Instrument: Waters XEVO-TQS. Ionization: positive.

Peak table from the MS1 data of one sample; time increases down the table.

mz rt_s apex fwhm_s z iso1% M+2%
298.138 518 2.5e6 25 - - -
179.254 518 2.5e6 35 - - -
257.103 518 2.5e6 25 - - -
297.690 518 2.4e6 28 - - -
200.125 518 2.4e6 25 - - -
200.253 518 2.3e6 28 - - -
199.229 518 2.3e6 38 - - -
255.566 518 2.3e6 13 - - -
181.431 518 2.3e6 35 - - -
199.165 518 2.2e6 60 - - -
144.170 518 2.0e6 28 - - -
140.457 518 2.0e6 35 - - -
150.125 518 2.0e6 73 - - -
255.694 518 1.8e6 32 - - -
257.039 518 1.7e6 51 - - -
164.914 518 1.7e6 25 - - -
297.626 518 1.6e6 35 - - -
140.713 518 1.5e6 38 - - -
199.293 518 1.5e6 60 - - -
214.210 518 1.3e6 28 - - -
415.030 518 1.3e6 22 - - -
123.619 518 1.3e6 41 - - -
143.722 518 1.2e6 51 - - -
414.582 518 1.1e6 28 - - -
213.698 518 1.1e6 32 - - -
256.270 518 1.1e6 19 - - -
199.485 518 1.1e6 32 - - -
99.034 518 9.8e5 19 - - -
171.636 518 9.7e5 25 - - -
164.273 518 9.7e5 32 - - -
119.265 518 8.7e5 35 - - -
199.357 518 8.7e5 35 - - -
141.930 518 8.6e5 44 - - -
628.251 518 7.5e5 22 - - -
180.535 521 5.9e6 35 - - -
158.191 521 5.6e6 32 - - -
97.753 521 5.3e6 22 - - -
138.985 521 5.0e6 28 - - -
97.817 521 4.6e6 32 - - -
98.202 521 4.5e6 38 - - -
161.713 521 3.9e6 19 - - -
139.177 521 3.7e6 28 - - -
138.792 521 3.4e6 38 - - -
200.061 521 3.4e6 35 - - -
139.241 521 3.2e6 47 - - -
360.234 521 2.9e6 28 - - -
178.998 521 2.8e6 51 - - -
140.969 521 2.8e6 38 - - -
123.811 521 2.7e6 25 - - -
256.911 521 2.4e6 35 - - -
199.613 521 2.3e6 22 - - -
161.649 521 2.3e6 47 - - -
161.777 521 2.3e6 22 - - -
138.536 521 2.0e6 28 - - -
140.841 521 2.0e6 28 - - -
140.777 521 1.8e6 32 - - -
178.934 521 1.8e6 54 - - -
178.806 521 1.8e6 44 - - -
158.383 521 1.7e6 25 - - -
165.170 521 1.7e6 66 - - -
164.658 521 1.6e6 22 - - -
213.954 521 1.5e6 32 - - -
140.585 521 1.5e6 44 - - -
414.966 521 1.5e6 19 - - -
145.131 521 1.4e6 38 - - -
171.764 521 1.4e6 28 - - -
278.997 521 1.4e6 57 - - -
98.778 521 1.3e6 22 - - -
171.828 521 1.3e6 19 - - -
255.822 521 1.3e6 32 - - -
164.209 521 1.3e6 51 - - -
213.634 521 1.2e6 25 - - -
141.289 521 1.1e6 60 - - -
414.774 521 1.1e6 35 - - -
158.960 521 1.1e6 35 - - -
143.978 521 1.1e6 35 - - -
140.521 521 9.9e5 35 - - -
159.216 521 8.9e5 22 - - -
199.421 521 8.7e5 22 - - -
141.802 521 8.4e5 32 - - -
564.050 521 7.5e5 57 - - -
98.138 524 4.5e6 35 - - -
157.551 524 3.4e6 32 - - -
297.562 524 2.7e6 19 - - -
199.741 524 2.5e6 32 - - -
200.317 524 2.4e6 32 - - -
198.781 524 2.1e6 44 - - -
304.604 524 2.1e6 38 - - -
256.078 524 2.1e6 25 - - -
199.997 524 2.0e6 47 - - -
199.805 524 2.0e6 41 - - -
199.677 524 2.0e6 38 - - -
181.495 524 1.9e6 35 - - -
178.678 524 1.8e6 63 - - -
144.106 524 1.8e6 41 - - -
198.653 524 1.8e6 44 - - -
213.890 524 1.8e6 32 - - -
256.975 524 1.7e6 35 - - -
256.655 524 1.7e6 28 - - -
149.996 524 1.7e6 79 - - -
256.718 524 1.6e6 22 - - -
140.649 524 1.6e6 38 - - -
164.017 524 1.5e6 60 - - -
163.697 524 1.5e6 41 - - -
198.717 524 1.5e6 54 - - -
305.244 524 1.3e6 32 - - -
213.826 524 1.3e6 28 - - -
163.633 524 1.3e6 32 - - -
213.762 524 1.3e6 38 - - -
164.593 524 1.2e6 22 - - -
256.590 524 1.2e6 28 - - -
181.879 524 1.1e6 38 - - -
181.687 524 1.0e6 22 - - -
179.382 524 9.7e5 16 - - -
305.500 524 9.6e5 57 - - -
496.646 524 8.3e5 19 - - -
158.063 527 5.0e6 35 - - -
97.945 527 5.0e6 35 - - -
139.113 527 3.9e6 38 - - -
181.367 527 3.9e6 41 - - -
139.305 527 3.3e6 35 - - -
298.010 527 2.8e6 28 - - -
138.600 527 2.6e6 32 - - -
161.969 527 2.4e6 51 - - -
124.195 527 2.1e6 35 - - -
198.845 527 2.1e6 38 - - -
255.758 527 2.1e6 22 - - -
179.126 527 2.0e6 41 - - -
256.014 527 1.9e6 28 - - -
149.676 527 1.9e6 38 - - -
98.330 527 1.9e6 38 - - -
124.131 527 1.8e6 120 - - -
145.067 527 1.8e6 38 - - -
99.098 527 1.6e6 19 - - -
164.145 527 1.5e6 66 - - -
118.497 527 1.4e6 120 - - -
157.487 527 1.4e6 38 - - -
164.081 527 1.3e6 57 - - -
297.434 527 1.3e6 35 - - -
414.710 527 1.3e6 19 - - -
214.082 527 1.2e6 44 - - -
143.914 527 1.0e6 47 - - -
172.148 527 9.7e5 19 - - -
279.253 527 9.6e5 92 - - -
304.796 527 9.6e5 60 - - -
171.572 527 7.0e5 25 - - -
138.857 531 3.3e6 41 - - -
138.728 531 3.2e6 51 - - -
199.933 531 2.7e6 32 - - -
124.067 531 2.6e6 44 - - -
161.841 531 2.1e6 70 - - -
141.225 531 1.8e6 63 - - -
256.206 531 1.3e6 35 - - -
278.869 531 1.2e6 54 - - -
139.369 534 2.1e6 35 - - -
178.742 534 2.0e6 63 - - -
150.060 534 1.8e6 47 - - -
256.847 534 1.7e6 25 - - -
144.042 534 1.6e6 32 - - -
278.933 534 1.5e6 16 - - -
150.253 534 1.2e6 63 - - -
118.945 534 9.1e5 35 - - -
118.433 537 3.7e6 63 - - -
198.973 537 2.7e6 57 - - -
162.289 537 1.6e6 38 - - -
427.961 537 1.5e6 41 - - -
333.731 537 1.3e6 28 - - -
149.804 537 1.2e6 22 - - -
182.071 537 1.0e6 57 - - -
144.683 537 1.0e6 139 - - -
119.073 537 9.3e5 92 - - -
171.700 537 9.1e5 19 - - -
117.601 540 3.0e6 79 - - -
199.101 540 2.2e6 44 - - -
361.066 540 1.3e6 28 - - -
181.943 540 1.2e6 44 - - -
278.805 540 1.2e6 54 - - -
360.746 540 1.2e6 54 - - -
182.007 540 9.3e5 16 - - -
144.747 540 8.9e5 85 - - -
119.009 540 7.7e5 22 - - -
178.614 543 1.7e6 54 - - -
161.520 543 1.2e6 32 - - -
149.740 546 2.1e6 35 - - -
144.811 546 1.6e6 70 - - -
162.417 546 1.3e6 13 - - -
144.875 546 1.2e6 70 - - -
304.732 546 8.9e5 28 - - -
428.409 546 6.7e5 16 - - -
279.061 550 1.6e6 44 - - -
178.550 550 1.5e6 32 - - -
360.938 550 1.3e6 32 - - -
305.180 550 1.1e6 95 - - -
181.623 553 1.3e6 44 - - -
146.795 553 8.4e5 35 - - -
162.033 556 2.1e6 70 - - -
361.002 556 8.9e5 54 - - -
163.633 556 7.1e5 16 - - -
163.825 559 1.4e6 66 - - -
182.199 559 1.4e6 66 - - -
